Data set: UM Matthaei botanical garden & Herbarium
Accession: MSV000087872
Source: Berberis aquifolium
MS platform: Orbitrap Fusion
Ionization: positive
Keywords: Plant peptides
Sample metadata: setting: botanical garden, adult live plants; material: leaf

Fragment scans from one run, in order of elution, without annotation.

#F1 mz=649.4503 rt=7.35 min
++++, above 70% of base peak: 223.1305, 177.0885
+++, 30-70%: 253.1411, 207.0991, 193.1200
++, 10-30%: 299.1832
+, below 10%: 283.1520, 269.1724, 131.1070, 251.1234, 369.2264, 59.0501, 497.9655, 252.3067, 384.6866, 171.9660, 57.0781

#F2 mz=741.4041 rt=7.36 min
++++, above 70% of base peak: 741.4041
++, 10-30%: 543.2772, 439.1946
+, below 10%: 376.0509, 522.3439, 63.9785, 260.1211, 138.9193, 615.9972, 243.2092, 612.2147, 144.0806, 90.1160, 57.9334

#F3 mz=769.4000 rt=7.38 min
++++, above 70% of base peak: 163.0392, 769.3979
++, 10-30%: 467.1903
+, below 10%: 543.2762, 265.1802, 173.0965, 695.3232, 135.0804

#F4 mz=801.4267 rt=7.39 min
++++, above 70% of base peak: 801.4234
++, 10-30%: 769.3936, 543.2779, 499.2167
+, below 10%: 333.8996, 467.1854, 333.9324, 519.2890, 649.3903, 292.7101, 487.6921, 233.8733, 62.0608

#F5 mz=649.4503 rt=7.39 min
++++, above 70% of base peak: 223.1304, 177.0885
+++, 30-70%: 253.1409, 207.0991, 193.1199
+, below 10%: 299.1829, 269.1711, 283.1510, 131.1068, 59.0500, 369.2237

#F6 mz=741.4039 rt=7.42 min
++++, above 70% of base peak: 741.4031
++, 10-30%: 439.1938, 543.2799
+, below 10%: 641.3177, 67.0544, 287.7575, 139.9471, 57.0134

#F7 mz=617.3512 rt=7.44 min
++++, above 70% of base peak: 177.0886, 223.1305, 193.1199
++, 10-30%: 207.0990, 253.1407, 617.3538
+, below 10%: 269.1717, 59.0499, 131.1068, 339.2915, 261.2216, 335.2579

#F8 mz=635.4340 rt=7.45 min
++++, above 70% of base peak: 177.0885, 223.1304
+++, 30-70%: 207.0990, 193.1200, 253.1409, 179.1042
++, 10-30%: 239.1255, 163.0732
+, below 10%: 209.1140, 255.1572, 131.1069, 59.0500, 325.2001, 269.1362, 251.1258, 285.1676

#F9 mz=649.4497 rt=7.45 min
++++, above 70% of base peak: 223.1303, 177.0885
+++, 30-70%: 253.1408, 207.0990, 193.1198
+, below 10%: 299.1827, 269.1722, 369.2245, 131.1068, 283.1513, 59.0500

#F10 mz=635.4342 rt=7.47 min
++++, above 70% of base peak: 177.0885, 223.1303
+++, 30-70%: 207.0991, 253.1408, 193.1198
++, 10-30%: 179.1042, 239.1254, 163.0728
+, below 10%: 209.1148, 131.1069, 255.1569, 285.1661, 325.1980, 369.2243, 59.0500, 269.1721

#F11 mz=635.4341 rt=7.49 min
++++, above 70% of base peak: 177.0885, 223.1304
+++, 30-70%: 207.0992, 253.1410, 193.1199, 179.1041
++, 10-30%: 163.0728, 239.1253
+, below 10%: 209.1149, 131.1068, 285.1666, 255.1567, 251.1253, 59.0499, 325.1995, 269.1702, 269.1380, 369.2268, 339.2143

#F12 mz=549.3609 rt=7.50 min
++++, above 70% of base peak: 177.0885, 207.0991, 253.1409
+++, 30-70%: 223.1304, 163.0729
++, 10-30%: 239.1254, 269.1360, 283.1517, 315.1778, 209.1148
+, below 10%: 193.1198, 179.1043, 131.1071, 369.2244, 59.0500, 251.1258, 265.1803, 325.1989, 255.1572

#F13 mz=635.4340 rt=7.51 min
++++, above 70% of base peak: 177.0885, 223.1304
+++, 30-70%: 207.0991, 253.1409, 193.1198, 179.1042
++, 10-30%: 163.0728, 239.1252
+, below 10%: 209.1150, 255.1568, 131.1069, 369.2251, 325.1977, 285.1667, 59.0500, 251.1250, 339.2138, 269.1383, 269.1688

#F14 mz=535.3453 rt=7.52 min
++++, above 70% of base peak: 177.0885
+++, 30-70%: 207.0991, 163.0728, 239.1251, 179.1044, 253.1405, 223.1304
++, 10-30%: 225.1102, 269.1350, 209.1146
+, below 10%: 251.1261, 193.1198, 241.1414, 355.2066, 301.1610, 131.1071, 325.1985, 293.1730, 82.9271, 255.1559, 532.5221

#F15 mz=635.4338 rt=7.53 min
++++, above 70% of base peak: 177.0885, 223.1304
+++, 30-70%: 207.0991, 253.1408, 193.1199
++, 10-30%: 179.1041, 163.0728, 239.1252, 209.1148
+, below 10%: 131.1068, 325.1979, 255.1568, 285.1675, 339.2137, 369.2249, 251.1254, 59.0499

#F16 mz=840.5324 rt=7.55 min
++++, above 70% of base peak: 477.2851, 459.2748
+++, 30-70%: 219.1381, 267.1594
++, 10-30%: 259.1546, 293.1735, 385.2364, 495.2960, 451.2694, 367.2274
+, below 10%: 109.0652, 403.2497, 191.1427, 226.1069, 433.2587, 395.9126, 311.7829, 236.2214, 590.3052, 198.2342, 134.0483

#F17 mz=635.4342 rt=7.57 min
++++, above 70% of base peak: 177.0885, 223.1304
+++, 30-70%: 207.0992, 253.1411
++, 10-30%: 193.1201, 179.1041, 163.0729, 239.1251, 209.1146
+, below 10%: 131.1068, 369.2243, 251.1249, 269.1726, 355.2083, 339.2144, 325.1984, 293.1723, 59.0499, 255.1570

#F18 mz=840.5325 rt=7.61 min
++++, above 70% of base peak: 477.2851, 459.2746
+++, 30-70%: 267.1591
++, 10-30%: 259.1542, 385.2382, 219.1384, 293.1749, 495.2978, 367.2274, 403.2477, 451.2686
+, below 10%: 193.1221, 441.2632, 191.1425, 349.2153, 433.2599, 567.2943, 501.2839, 189.1118, 233.1547, 139.1118

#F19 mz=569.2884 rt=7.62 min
++++, above 70% of base peak: 98.9847, 209.1176
++, 10-30%: 135.0808, 155.0468, 161.0966, 211.1097
+, below 10%: 191.1066, 289.0820, 333.9143, 173.0958, 562.0303, 82.9191

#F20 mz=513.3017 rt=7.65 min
++++, above 70% of base peak: 465.2802, 347.1805
++, 10-30%: 261.1070, 409.2174, 451.2646
+, below 10%: 365.1899

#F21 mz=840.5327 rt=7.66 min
++++, above 70% of base peak: 477.2854, 459.2741
+++, 30-70%: 259.1544, 267.1594, 219.1383
++, 10-30%: 385.2379, 293.1749, 495.2960, 367.2280, 451.2706
+, below 10%: 403.2478, 441.2638, 193.1222, 191.1433, 139.1118, 109.0652, 433.2601, 349.2151, 189.1126, 125.0961, 185.1172

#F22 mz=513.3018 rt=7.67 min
++++, above 70% of base peak: 389.2275, 303.1545
+++, 30-70%: 347.1804
++, 10-30%: 465.2798, 451.2635, 261.1072, 365.1914, 335.1792
+, below 10%: 409.2169, 259.2069, 351.2527, 333.9464, 421.2538

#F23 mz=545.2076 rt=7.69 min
++++, above 70% of base peak: 113.0002, 227.0836
++, 10-30%: 135.0808, 169.0626
+, below 10%: 161.0962

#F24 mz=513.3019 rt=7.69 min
++++, above 70% of base peak: 389.2271
+++, 30-70%: 303.1544
++, 10-30%: 451.2652, 465.2784, 453.2438, 365.1929
+, below 10%: 261.1086, 347.1794, 423.2329, 135.0807, 335.1817, 389.2762, 421.2507, 333.9057, 495.4100, 82.9101, 321.0420

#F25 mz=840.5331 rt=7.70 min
++++, above 70% of base peak: 477.2850, 459.2752
+++, 30-70%: 267.1593, 259.1544
++, 10-30%: 219.1378, 385.2396, 293.1757, 495.2957, 367.2265, 451.2699, 403.2489
+, below 10%: 191.1431, 193.1233, 477.3544, 673.8648, 441.2655, 567.2990, 189.1118, 603.3089, 309.1700, 135.0689, 63.0731, 139.1120

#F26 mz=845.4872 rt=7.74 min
++++, above 70% of base peak: 845.4873
++, 10-30%: 543.2786, 771.4152
+, below 10%: 469.2023, 325.1993, 745.3957, 523.7177, 177.0900

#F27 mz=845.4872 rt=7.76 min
++++, above 70% of base peak: 845.4872
++, 10-30%: 543.2783, 771.4169
+, below 10%: 325.1980, 469.2075, 135.0809, 829.1849, 518.5389, 177.0883, 79.1106

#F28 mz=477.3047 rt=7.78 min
++++, above 70% of base peak: 207.0991
+++, 30-70%: 177.0885, 283.1516
++, 10-30%: 253.1409, 329.1935
+, below 10%: 223.1304

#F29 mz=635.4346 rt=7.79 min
++++, above 70% of base peak: 177.0886
+++, 30-70%: 223.1305, 207.0993, 253.1410
++, 10-30%: 179.1041, 193.1202, 163.0728, 239.1252
+, below 10%: 209.1147, 255.1569, 325.1988, 285.1674, 131.1070, 59.0500, 295.1880, 251.1252, 367.1360, 341.3044

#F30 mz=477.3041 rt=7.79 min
++++, above 70% of base peak: 207.0991
+++, 30-70%: 177.0885, 283.1515
++, 10-30%: 253.1407, 329.1937, 385.2376, 459.2759, 367.2271
+, below 10%: 349.2170, 125.0964, 189.1119, 301.1613, 403.2475, 273.1477, 193.1219, 223.1307

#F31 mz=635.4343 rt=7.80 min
++++, above 70% of base peak: 177.0886
+++, 30-70%: 223.1304, 207.0993
++, 10-30%: 253.1409, 239.1252, 193.1200, 179.1042, 163.0726, 341.3055
+, below 10%: 367.1370, 381.1511, 209.1152, 255.1573, 411.1617, 131.1069, 269.1372, 295.1852

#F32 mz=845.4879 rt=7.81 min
++++, above 70% of base peak: 845.4870
++, 10-30%: 543.2784, 771.4141
+, below 10%: 469.2054, 325.1996, 251.1247, 193.1219, 697.3362, 727.3904, 96.9609, 122.1162

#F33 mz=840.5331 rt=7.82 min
++++, above 70% of base peak: 477.2844, 459.2748
+++, 30-70%: 267.1596, 219.1383, 259.1536
++, 10-30%: 293.1757, 385.2372, 495.2939, 451.2689, 367.2276, 403.2492
+, below 10%: 193.1226, 441.2668, 191.1424, 462.1207, 349.2163, 237.0538, 538.3737, 582.6517, 223.1328, 258.7899, 86.0479, 70.9555

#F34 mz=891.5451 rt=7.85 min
++++, above 70% of base peak: 135.0807, 265.1804
+++, 30-70%: 207.0992, 177.0889, 325.1802, 677.3630, 253.1406, 173.0959
++, 10-30%: 283.1524, 633.3441, 645.3398, 235.1336, 617.3436, 383.1707, 709.3950, 329.1920, 549.3187, 209.1174, 223.1307, 647.3575, 191.1063, 545.2867
+, below 10%: 493.2575, 147.0807, 432.8425, 575.2977, 620.1501, 763.4429, 277.1811, 175.1111, 289.9931, 71.0501, 221.1172, 201.0937, 161.0964, 297.1368

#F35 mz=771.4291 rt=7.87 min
++++, above 70% of base peak: 545.2500
+++, 30-70%: 591.2937, 621.3053
++, 10-30%: 557.2512, 515.2775, 177.0879, 559.2682, 191.1066, 325.1409, 589.2775, 513.2620, 184.0736, 501.2622
+, below 10%: 323.1255, 173.0963, 313.1404, 205.1227, 561.2854, 207.0987, 609.3008, 339.1565, 311.1250, 545.3750, 193.1194, 307.1678, 187.1115, 233.1159, 517.1152, 181.2271, 58.0551, 67.0496

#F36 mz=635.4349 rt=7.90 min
++++, above 70% of base peak: 177.0885, 223.1305
+++, 30-70%: 207.0990, 253.1409, 179.1042
++, 10-30%: 193.1200, 163.0729, 239.1252, 209.1153
+, below 10%: 341.3050, 255.1568, 131.1069, 325.1983, 251.1255, 59.0499, 381.1532, 285.1666, 369.2238, 269.1719, 293.1722, 351.2545, 297.1673

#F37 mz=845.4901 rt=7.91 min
++++, above 70% of base peak: 845.4869
++, 10-30%: 543.2784, 771.4152
+, below 10%: 207.0991, 253.1419, 469.2059, 191.1066, 177.0885, 325.1978, 587.2998, 673.8861, 520.7504, 173.0954, 495.7782, 238.2946, 132.9704, 101.9665

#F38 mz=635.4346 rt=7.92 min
++++, above 70% of base peak: 177.0886, 223.1305
+++, 30-70%: 253.1408, 207.0992, 193.1200
++, 10-30%: 179.1041, 239.1255, 163.0728
+, below 10%: 341.3044, 209.1154, 255.1567, 59.0500, 325.1989, 269.1740, 251.1257, 131.1072, 285.1680, 369.2257, 339.2145, 269.1351, 277.2183

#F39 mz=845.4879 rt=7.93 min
++++, above 70% of base peak: 845.4852
++, 10-30%: 771.4080, 543.2776
+, below 10%: 177.0888, 253.1396, 207.0990, 510.3287, 325.2001, 130.1519

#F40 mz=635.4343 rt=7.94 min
++++, above 70% of base peak: 177.0885, 223.1304
+++, 30-70%: 253.1410, 207.0991, 193.1200
++, 10-30%: 179.1042, 163.0728, 239.1253
+, below 10%: 209.1148, 131.1069, 255.1564, 269.1725, 341.3052, 59.0500, 369.2267, 251.1257, 325.1990, 285.1674, 293.1729, 339.2141, 351.2551
